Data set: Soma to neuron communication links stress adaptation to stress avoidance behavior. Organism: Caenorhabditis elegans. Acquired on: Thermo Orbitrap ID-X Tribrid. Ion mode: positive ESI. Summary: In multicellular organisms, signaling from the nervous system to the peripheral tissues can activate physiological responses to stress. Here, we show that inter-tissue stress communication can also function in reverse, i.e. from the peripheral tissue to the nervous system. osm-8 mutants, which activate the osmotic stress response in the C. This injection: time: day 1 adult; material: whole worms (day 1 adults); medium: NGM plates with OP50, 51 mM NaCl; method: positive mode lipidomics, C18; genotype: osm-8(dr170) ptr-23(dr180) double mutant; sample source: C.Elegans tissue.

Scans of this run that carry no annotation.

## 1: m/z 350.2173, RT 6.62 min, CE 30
50.207 | 879;
96.087 | 870;
98.244 | 891;
107.638 | 932;
116.713 | 866;
122.034 | 999;
251.752 | 876

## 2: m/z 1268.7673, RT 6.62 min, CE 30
181.027 | 157;
184.073 | 999;
198.090 | 230;
425.207 | 75;
524.312 | 939;
525.319 | 399;
526.317 | 90;
543.221 | 89;
1033.975 | 90;
1047.290 | 83

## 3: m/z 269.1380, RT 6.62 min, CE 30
84.522 | 999

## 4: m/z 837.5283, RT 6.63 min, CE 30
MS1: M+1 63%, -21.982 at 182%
125.000 | 46;
146.982 | 95;
184.073 | 999;
524.313 | 113;
665.454 | 150

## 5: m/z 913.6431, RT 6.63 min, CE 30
184.074 | 999;
213.823 | 232;
241.175 | 260;
269.875 | 245;
516.900 | 230;
674.537 | 245

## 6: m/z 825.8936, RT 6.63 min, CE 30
184.073 | 999

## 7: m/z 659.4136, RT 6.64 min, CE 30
73.396 | 539;
79.866 | 635;
89.059 | 999;
136.622 | 565;
331.538 | 585;
529.450 | 578

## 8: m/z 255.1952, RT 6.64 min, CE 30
59.825 | 825;
70.263 | 870;
157.490 | 901;
166.358 | 905;
182.024 | 879;
189.950 | 999

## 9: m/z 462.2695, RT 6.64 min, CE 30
55.144 | 776;
100.833 | 923;
101.707 | 839;
151.845 | 804;
167.282 | 821;
193.636 | 867;
194.431 | 999;
327.492 | 846;
400.863 | 910

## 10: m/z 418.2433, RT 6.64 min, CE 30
125.643 | 999;
153.029 | 937

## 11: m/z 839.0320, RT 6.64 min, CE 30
184.073 | 999;
185.076 | 42

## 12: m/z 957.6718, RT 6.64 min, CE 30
154.145 | 72;
184.073 | 999;
396.361 | 77;
615.267 | 86
